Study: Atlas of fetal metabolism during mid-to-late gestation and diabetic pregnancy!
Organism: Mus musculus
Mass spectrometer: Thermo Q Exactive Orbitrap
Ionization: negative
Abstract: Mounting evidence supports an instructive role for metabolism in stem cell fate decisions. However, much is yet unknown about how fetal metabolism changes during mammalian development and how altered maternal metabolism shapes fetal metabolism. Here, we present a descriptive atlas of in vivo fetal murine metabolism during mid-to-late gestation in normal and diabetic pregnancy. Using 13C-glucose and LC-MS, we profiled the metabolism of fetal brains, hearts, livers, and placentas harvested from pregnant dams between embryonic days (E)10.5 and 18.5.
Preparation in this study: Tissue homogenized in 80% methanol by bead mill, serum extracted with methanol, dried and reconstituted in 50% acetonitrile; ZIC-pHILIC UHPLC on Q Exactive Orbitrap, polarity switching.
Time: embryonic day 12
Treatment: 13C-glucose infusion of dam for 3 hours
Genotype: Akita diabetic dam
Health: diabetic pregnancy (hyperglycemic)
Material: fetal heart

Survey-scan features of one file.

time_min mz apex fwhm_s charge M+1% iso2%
1.93 325.201 2.1e5 19 - - -
1.93 315.180 1.9e5 14 - - -
1.93 295.081 1.7e5 17 - - -
1.93 229.107 1.7e5 14 - - -
1.93 209.081 1.6e5 14 - - -
1.93 227.092 1.5e5 14 - - -
1.98 283.082 2.0e5 11 - - -
1.98 239.091 1.9e5 14 - - -
2.02 182.988 9.7e4 61 - - -
2.07 188.092 2.1e5 43 - - -
2.07 171.011 1.9e5 21 - - -
2.07 144.044 1.1e5 15 - - -
2.07 184.060 8.5e4 53 - - -
2.07 79.955 5.8e4 40 - - -
2.12 178.050 1.4e5 24 - - -
2.12 161.117 8.2e4 12 - - -
2.12 202.017 6.7e4 12 - - -
2.12 253.085 6.4e4 259 - - -
2.17 103.075 1.1e5 24 - - -
2.17 189.029 9.5e4 28 - - -
2.22 170.081 1.3e5 46 - - -
2.22 116.927 7.6e4 24 - - -
2.22 155.034 6.9e4 15 - - -
2.27 301.047 1.3e5 22 - - -
2.27 171.112 1.1e5 28 - - -
2.27 188.034 7.5e4 47 - - -
2.27 234.043 7.0e4 37 - - -
2.27 231.086 6.9e4 49 - - -
2.27 103.002 5.8e4 31 - - -
2.32 170.996 1.9e5 73 - - -
2.32 168.049 1.7e5 306 - - -
2.32 115.002 1.5e5 41 - - -
2.32 237.091 9.9e4 265 - - -
2.32 180.029 8.6e4 28 - - -
2.32 185.044 5.3e4 21 - - -
2.38 221.081 2.0e5 40 - - -
2.38 361.045 1.9e5 53 - - -
2.38 176.037 1.5e5 40 - - -
2.38 108.020 1.5e5 38 - - -
2.38 111.018 9.1e4 38 - - -
2.38 217.071 7.1e4 37 - - -
2.38 232.118 5.3e4 50 - - -
2.43 120.922 2.1e5 41 - - -
2.43 120.020 1.4e5 28 - - -
2.43 183.065 1.2e5 31 - - -
2.43 91.242 5.1e4 38 - - -
2.48 125.034 2.2e5 35 - - -
2.48 111.007 1.5e5 25 - - -
2.48 208.064 1.0e5 38 - - -
2.48 152.034 8.2e4 94 - - -
2.48 156.995 7.4e4 22 - - -
2.48 201.093 6.1e4 34 - - -
2.53 132.866 1.5e5 35 - - -
2.53 206.139 9.4e4 47 - - -
2.53 125.898 9.3e4 32 - - -
2.53 188.985 8.3e4 12 - - -
2.53 381.202 6.0e4 142 - - -
2.53 193.049 5.4e4 28 - - -
2.53 205.024 5.1e4 35 - - -
2.58 116.933 2.2e5 44 - - -
2.58 147.065 1.2e5 48 - - -
2.58 122.050 9.8e4 35 - - -
2.58 241.082 6.2e4 32 - - -
2.58 88.047 6.0e4 47 - - -
2.64 167.056 2.1e5 294 - - -
2.64 172.096 1.1e5 57 - - -
2.64 211.036 8.4e4 44 - - -
2.64 121.101 7.2e4 19 - - -
2.64 272.018 5.4e4 70 - - -
2.64 216.829 4.5e4 29 - - -
2.64 255.087 3.2e4 61 - - -
2.69 99.007 1.0e5 57 - - -
2.69 194.867 1.0e5 41 - - -
2.69 134.863 9.6e4 22 - - -
2.69 166.013 8.7e4 16 - - -
2.69 205.831 6.9e4 44 - - -
2.69 192.032 4.9e4 35 - - -
2.69 177.021 4.5e4 32 - - -
2.69 178.025 3.6e4 38 - - -
2.74 105.935 1.9e5 67 - - -
2.74 125.899 1.1e5 47 - - -
2.74 280.255 8.6e4 19 - - -
2.74 107.933 7.1e4 60 - - -
2.74 151.050 6.0e4 26 - - -
2.74 217.118 4.7e4 29 - - -
2.74 231.134 4.4e4 22 - - -
2.74 390.108 4.1e4 28 - - -
2.74 247.118 3.7e4 16 - - -
2.74 213.185 3.5e4 19 - - -
2.80 136.014 1.4e5 22 - - -
2.80 143.034 1.2e5 48 - - -
2.80 122.966 8.4e4 118 - - -
2.80 151.006 8.2e4 25 - - -
2.80 357.061 8.1e4 19 - - -
2.80 168.065 6.9e4 51 - - -
2.80 162.030 6.8e4 22 - - -
2.80 120.917 3.9e4 25 - - -
2.80 77.013 2.2e4 64 - - -
2.85 155.070 2.1e5 13 - - -
2.85 211.060 1.7e5 41 - - -
2.85 212.834 8.7e4 32 - - -
2.85 183.029 7.7e4 38 - - -
2.85 185.044 4.8e4 61 - - -
2.85 187.107 3.1e4 54 - - -
2.90 199.060 2.3e5 19 - - -
2.90 171.065 2.2e5 25 - - -
2.90 154.062 1.2e5 16 - - -
2.90 182.935 8.8e4 54 - - -
2.90 252.087 3.9e4 42 - - -
2.90 704.391 3.6e4 35 - - -
2.90 204.912 2.4e4 19 - - -
2.90 428.090 2.2e4 29 - - -
2.96 119.070 1.3e5 35 - - -
2.96 151.015 6.2e4 35 - - -
2.96 188.938 5.3e4 105 - - -
2.96 182.929 4.3e4 137 - - -
2.96 112.039 3.9e4 102 - - -
2.96 197.962 3.8e4 19 - - -
2.96 462.092 3.4e4 26 - - -
2.96 353.101 3.1e4 26 - - -
2.96 201.087 2.7e4 38 - - -
2.96 177.018 1.8e4 29 - - -
3.01 136.998 1.5e5 19 - - -
3.01 213.011 1.3e5 45 - - -
3.01 204.065 1.2e5 32 - - -
3.01 227.066 9.2e4 35 - - -
3.01 191.091 6.2e4 70 - - -
3.01 197.044 5.3e4 45 - - -
3.01 312.010 4.2e4 102 - - -
3.01 145.013 3.6e4 38 - - -
3.01 136.039 3.5e4 32 - - -
3.01 144.110 3.1e4 22 - - -
3.01 445.077 3.0e4 29 - - -
3.01 190.017 2.9e4 41 - - -
3.01 164.034 1.7e4 28 - - -
3.06 198.076 1.2e5 61 - - -
3.06 436.113 1.1e5 48 1 14 34
3.06 152.533 5.6e4 83 - - -
3.06 219.086 5.1e4 96 - - -
3.06 325.106 4.7e4 54 - - -
3.06 139.006 2.6e4 105 - - -
3.06 103.027 1.9e4 16 - - -
3.11 207.065 2.0e5 35 1 12 -
3.11 154.013 8.2e4 35 - - -
3.11 136.990 5.3e4 29 - - -
3.11 290.028 4.5e4 118 - - -
3.11 241.088 2.6e4 51 - - -
3.11 86.023 2.4e4 45 - - -
3.11 219.100 2.1e4 35 - - -
3.11 310.129 1.8e4 42 - - -
3.17 446.177 6.4e4 35 - - -
3.17 239.016 5.3e4 38 - - -
3.17 162.067 2.3e4 48 - - -
3.17 197.081 2.2e4 64 - - -
3.17 114.018 2.1e4 48 - - -
3.17 256.058 1.7e4 35 - - -
3.22 177.076 8.2e4 86 - - -
3.22 139.013 5.9e4 35 - - -
3.22 218.091 4.2e4 22 - - -
3.22 182.045 3.8e4 42 - - -
3.22 184.987 3.0e4 174 - - -
3.22 169.049 2.4e4 35 - - -
3.22 223.060 2.3e4 22 - - -
3.22 164.985 2.1e4 22 - - -
3.22 139.002 1.6e4 29 - - -
3.22 125.059 1.6e4 35 - - -
3.22 94.028 1.6e4 35 - - -
3.27 114.055 1.6e5 58 - - -
3.27 259.013 1.2e5 61 - - -
3.27 429.190 1.1e5 58 1 18 -
3.27 182.991 8.5e4 51 - - -
3.27 218.137 5.1e4 55 - - -
3.27 163.017 3.0e4 35 - - -
3.27 350.071 2.2e4 32 - - -
3.32 163.070 6.2e4 51 - - -
3.32 218.113 4.3e4 29 - - -
3.32 212.001 4.0e4 19 - - -
3.32 146.081 3.8e4 58 - - -
3.32 288.071 3.6e4 39 - - -
3.32 173.008 3.5e4 29 - - -
3.32 269.079 3.2e4 80 - - -
3.32 477.176 2.8e4 35 - - -
3.32 316.079 1.9e4 32 - - -
3.32 484.099 1.9e4 16 - - -
3.32 182.950 1.9e4 51 - - -
3.32 250.144 1.5e4 19 - - -
3.38 266.089 1.7e5 45 1 11 -
3.38 90.017 1.0e5 39 - - -
3.38 485.198 7.7e4 32 1 23 -
3.38 344.110 3.5e4 35 - - -
3.38 322.076 2.1e4 48 - - -
3.38 407.146 1.8e4 32 - - -
3.38 182.943 1.6e4 26 - - -
3.43 462.190 1.7e5 80 1 28 -
3.43 198.003 1.6e5 13 - - -
3.43 262.066 6.2e4 55 - - -
3.43 281.098 6.0e4 64 - - -
3.43 200.001 3.9e4 26 - - -
3.43 459.194 3.9e4 45 - - -
3.43 254.079 2.1e4 54 - - -
3.43 165.029 2.1e4 35 - - -
3.43 100.039 1.3e4 19 - - -
3.49 133.051 6.1e4 54 - - -
3.49 88.039 5.4e4 67 - - -
3.49 218.069 4.6e4 39 - - -
3.49 451.172 4.4e4 64 - - -
3.49 218.140 4.0e4 32 - - -
3.49 182.008 3.1e4 13 - - -
3.49 361.161 2.8e4 29 - - -
3.49 309.095 2.6e4 45 - - -
3.49 456.234 2.5e4 61 - - -
3.49 180.040 2.4e4 58 - - -
3.49 328.063 1.8e4 29 - - -
3.49 218.058 1.7e4 29 - - -
3.49 235.060 1.7e4 26 - - -
3.49 517.215 1.6e4 32 - - -
3.49 177.091 1.6e4 26 - - -
3.54 124.999 2.1e5 41 - - -
3.54 145.060 4.6e4 48 - - -
3.54 216.050 4.0e4 45 - - -
3.54 144.029 3.5e4 45 - - -
3.54 140.977 2.4e4 58 - - -
3.54 392.067 2.0e4 23 - - -
3.59 110.974 1.3e5 23 - - -
3.59 194.048 1.2e5 51 - - -
3.59 129.018 9.1e4 73 - - -
3.59 164.001 7.8e4 35 - - -
3.59 173.044 6.9e4 126 - - -
3.59 400.137 4.4e4 35 - - -
3.59 188.055 2.3e4 77 - - -
3.59 221.029 1.9e4 26 - - -
3.59 326.187 1.4e4 29 - - -
3.65 157.049 2.2e5 16 - - -
3.65 190.071 2.2e5 51 1 14 -
3.65 215.128 2.1e5 77 1 13 -
3.65 71.012 9.6e4 67 - - -
3.65 216.087 7.3e4 58 - - -
3.65 168.023 6.1e4 38 - - -
3.65 107.059 5.7e4 64 - - -
3.65 385.128 4.3e4 26 - - -
3.65 299.108 3.2e4 45 - - -
3.65 197.057 2.5e4 42 - - -
3.65 187.999 2.5e4 35 - - -
3.65 377.105 2.3e4 22 - - -
3.65 203.103 2.2e4 19 - - -
3.65 170.019 1.8e4 22 - - -
3.65 253.129 1.6e4 22 - - -
3.65 198.953 1.4e4 26 - - -
3.70 181.026 2.2e5 54 - - -
3.70 175.060 1.3e5 54 - - -
3.70 402.152 4.8e4 26 - - -
3.70 168.012 4.1e4 45 - - -
3.70 193.081 4.0e4 45 - - -
3.70 269.102 2.9e4 83 - - -
3.70 326.124 2.7e4 58 - - -
3.70 123.044 1.8e4 19 - - -
3.70 479.122 1.7e4 26 - - -
3.70 549.167 1.5e4 26 - - -
3.70 214.987 1.4e4 23 - - -
3.76 103.051 5.1e4 35 - - -
3.76 132.011 3.8e4 36 - - -
3.76 100.003 2.8e4 51 - - -
3.76 256.155 2.5e4 16 - - -
3.76 246.961 1.7e4 45 - - -
3.81 112.050 2.3e5 38 - - -
3.81 159.028 1.1e5 54 - - -
3.81 103.050 7.6e4 32 - - -
3.81 179.010 6.9e4 35 - - -
3.81 79.955 6.7e4 35 - - -
3.81 116.927 3.5e4 83 - - -
3.81 161.063 3.5e4 73 - - -
3.81 379.171 2.6e4 38 - - -
3.81 202.071 2.3e4 54 - - -
3.81 239.991 2.3e4 25 - - -
3.81 124.006 1.8e4 32 - - -
3.86 199.998 8.6e4 35 - - -
3.86 199.037 3.7e4 35 - - -
3.86 137.939 3.3e4 200 - - -
3.86 397.127 2.8e4 19 - - -
3.86 274.111 2.7e4 64 - - -
3.86 93.000 2.2e4 16 - - -
3.86 313.071 2.0e4 19 - - -
3.86 139.998 1.9e4 32 - - -
3.86 180.065 1.9e4 70 - - -
3.86 208.060 1.7e4 16 - - -
3.91 292.139 9.8e4 32 1 25 -
3.91 103.027 6.2e4 38 - - -
3.91 235.071 5.1e4 25 - - -
3.91 105.043 4.0e4 35 - - -
3.91 301.140 4.0e4 60 - - -
3.91 178.024 3.1e4 22 - - -
3.91 302.064 2.9e4 13 - - -
3.91 179.016 2.4e4 38 - - -
3.91 195.029 2.2e4 60 - - -
3.91 84.950 2.1e4 16 - - -
3.91 260.128 1.9e4 67 - - -
3.91 163.039 1.6e4 19 - - -
3.91 301.071 1.6e4 19 - - -
3.97 92.042 1.0e5 16 - - -
3.97 82.953 7.6e4 22 - - -
3.97 460.174 6.0e4 61 - - -
3.97 389.104 4.4e4 32 - - -
3.97 147.044 3.8e4 22 - - -
3.97 327.023 3.2e4 19 - - -
3.97 235.081 2.2e4 44 - - -
3.97 209.089 2.2e4 25 - - -
3.97 225.112 1.9e4 51 - - -
4.02 190.051 2.2e5 16 1 17 -
4.02 89.016 2.1e5 13 - - -
4.02 89.019 1.9e5 35 - - -
4.02 193.049 1.7e5 41 1 13 -
4.02 164.034 1.4e5 38 - - -
4.02 186.044 1.1e5 19 - - -
4.02 221.011 1.0e5 13 - - -
4.02 201.056 7.1e4 16 - - -
4.02 79.955 6.9e4 47 - - -
4.02 125.899 4.4e4 57 - - -
4.02 241.107 4.2e4 96 - - -
4.02 189.055 3.9e4 29 - - -
4.02 462.172 3.2e4 19 - - -
4.02 83.035 2.9e4 26 - - -
4.02 166.031 2.9e4 70 - - -
4.02 410.086 2.8e4 13 - - -
4.02 296.099 2.6e4 48 - - -
4.02 404.130 2.5e4 13 - - -
4.02 184.989 2.2e4 35 - - -
4.02 245.102 2.2e4 161 - - -
4.02 411.087 2.0e4 16 - - -
4.02 180.032 1.8e4 41 - - -
4.02 169.122 1.7e4 45 - - -
4.07 162.022 2.2e5 35 - - -
4.07 92.043 1.8e5 32 - - -
4.07 90.035 8.4e4 19 - - -
4.07 148.060 8.2e4 35 - - -
4.07 422.086 7.0e4 22 - - -
4.07 92.045 5.8e4 25 - - -
4.07 350.108 4.3e4 48 - - -
4.07 178.025 3.7e4 25 - - -
4.07 125.023 3.5e4 47 - - -
4.07 150.022 3.4e4 44 - - -
4.07 178.043 3.3e4 35 - - -
4.07 408.140 3.2e4 19 - - -
4.07 427.111 3.0e4 19 - - -
4.07 120.044 2.9e4 47 - - -
4.07 305.087 2.8e4 28 - - -
4.07 205.070 2.6e4 118 - - -
4.07 240.143 2.5e4 89 - - -
4.07 406.091 2.4e4 19 - - -
4.07 205.024 2.1e4 35 - - -
4.07 234.097 2.0e4 35 - - -
4.07 103.053 1.9e4 29 - - -
4.07 214.070 1.5e4 57 - - -
4.13 89.017 2.1e5 25 1 12 10
4.13 137.023 1.8e5 32 - - -
4.13 206.046 1.7e5 130 - - -
4.13 233.083 9.9e4 25 - - -
4.13 243.061 9.2e4 32 - - -
4.13 382.052 6.2e4 32 - - -
4.13 328.044 5.8e4 38 - - -
4.13 92.037 4.2e4 38 - - -
4.13 571.157 3.8e4 26 - - -
4.13 174.076 3.3e4 111 - - -
4.13 135.082 3.1e4 28 - - -
4.13 166.078 3.1e4 35 - - -
4.13 413.166 3.0e4 25 - - -
4.13 121.014 2.7e4 41 - - -
4.13 386.181 2.7e4 47 - - -
4.13 174.039 2.4e4 16 - - -
4.13 253.217 2.3e4 92 - - -
4.13 172.957 2.3e4 77 - - -
4.13 149.059 2.1e4 73 - - -
4.13 158.044 1.8e4 32 - - -
4.13 198.112 1.6e4 29 - - -
4.18 89.029 2.3e5 32 - - -
4.18 92.023 1.8e5 32 - - -
4.18 172.060 1.7e5 41 - - -
4.18 377.141 8.8e4 130 - - -
4.18 204.050 7.5e4 28 - - -
4.18 279.125 6.5e4 22 - - -
4.18 92.021 6.1e4 29 - - -
4.18 239.039 5.7e4 25 - - -
4.18 162.076 4.2e4 28 - - -
4.18 179.055 3.2e4 29 - - -
4.18 154.024 3.1e4 35 - - -
4.18 308.057 3.1e4 96 - - -
4.18 232.086 2.8e4 19 - - -
4.18 242.102 2.8e4 219 - - -
4.18 426.188 1.9e4 22 - - -
4.23 250.036 1.5e5 136 - - -
4.23 245.077 1.2e5 29 - - -
4.23 182.937 9.0e4 61 - - -
4.23 165.076 8.7e4 28 - - -
4.23 243.123 5.2e4 54 - - -
4.23 347.110 3.7e4 38 - - -
4.23 166.060 3.3e4 76 - - -
4.23 223.038 3.2e4 25 - - -
4.23 171.003 3.0e4 57 - - -
4.23 157.013 3.0e4 89 - - -
4.23 166.029 2.9e4 248 - - -
4.23 166.046 2.8e4 127 - - -
